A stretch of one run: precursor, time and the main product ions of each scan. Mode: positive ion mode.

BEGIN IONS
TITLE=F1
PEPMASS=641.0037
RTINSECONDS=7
603.1096 583
602.0220 999
592.1871 666
434.9194 572
429.1347 614
388.8436 603
317.9971 718
290.9339 562
265.9422 666
177.0517 635
END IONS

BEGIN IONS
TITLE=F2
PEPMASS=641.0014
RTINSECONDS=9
637.9563 294
623.4733 372
619.9341 362
603.0139 304
602.0173 999
540.0198 309
439.8420 318
390.0481 318
146.0040 338
132.9863 294
END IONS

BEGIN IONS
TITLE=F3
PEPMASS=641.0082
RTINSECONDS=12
602.0250 999
541.8799 368
518.0005 335
452.3286 346
406.7962 346
404.0623 357
374.9675 402
358.8351 357
342.8764 335
194.9955 335
END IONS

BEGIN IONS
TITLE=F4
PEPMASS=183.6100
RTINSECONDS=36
136.0782 85
134.0751 70
123.0952 69
119.0476 119
110.0719 999
103.0563 61
93.0454 278
91.0561 81
86.0966 63
83.0610 152
END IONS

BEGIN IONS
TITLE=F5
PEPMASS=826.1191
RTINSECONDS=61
644.0095 24
624.0360 25
623.0301 186
622.0289 999
540.0061 25
206.1001 25
205.0965 208
189.0742 61
188.0701 483
146.0613 34
END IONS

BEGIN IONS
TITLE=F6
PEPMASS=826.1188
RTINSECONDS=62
644.0095 70
624.0294 34
623.0299 168
622.0287 999
540.0040 47
205.0971 212
203.0515 117
189.0731 81
188.0703 440
146.0604 42
END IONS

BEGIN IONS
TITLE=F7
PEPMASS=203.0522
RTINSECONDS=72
188.0688 153
170.0602 211
146.0594 459
144.0826 263
143.0724 334
142.0633 182
132.0809 382
118.0656 999
117.0585 224
115.0557 205
END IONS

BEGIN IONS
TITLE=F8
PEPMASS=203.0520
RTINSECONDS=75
146.0606 844
144.0814 344
143.0728 861
142.0634 691
132.0812 368
130.0645 256
120.0791 315
118.0654 999
115.0542 311
91.0542 237
END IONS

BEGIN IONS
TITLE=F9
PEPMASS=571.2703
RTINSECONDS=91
339.1635 247
287.1096 202
286.1032 387
268.0921 332
258.1086 382
227.1043 160
215.1399 209
188.1072 229
187.1071 999
185.0553 259
END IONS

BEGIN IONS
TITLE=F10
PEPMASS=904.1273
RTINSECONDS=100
672.0412 53
646.0087 59
645.0184 210
644.0079 999
577.6823 61
568.1231 53
478.1866 54
284.1058 87
283.1038 501
193.0379 53
END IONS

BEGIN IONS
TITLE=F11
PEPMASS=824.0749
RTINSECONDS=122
645.0115 306
644.0095 949
607.5881 99
488.7561 99
451.1248 102
393.0892 106
260.1200 100
204.0587 186
203.0516 999
177.0498 135
END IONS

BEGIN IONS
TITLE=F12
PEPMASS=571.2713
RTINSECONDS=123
385.1732 156
367.1582 167
286.1031 254
268.0923 598
258.1051 201
256.1309 371
240.0956 265
215.1366 300
213.1222 138
187.1077 999
END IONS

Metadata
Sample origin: Staphylococcus aureus
Instrument: maxis
Preparation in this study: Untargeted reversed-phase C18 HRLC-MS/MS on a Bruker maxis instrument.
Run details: medium: RPMI
Dataset: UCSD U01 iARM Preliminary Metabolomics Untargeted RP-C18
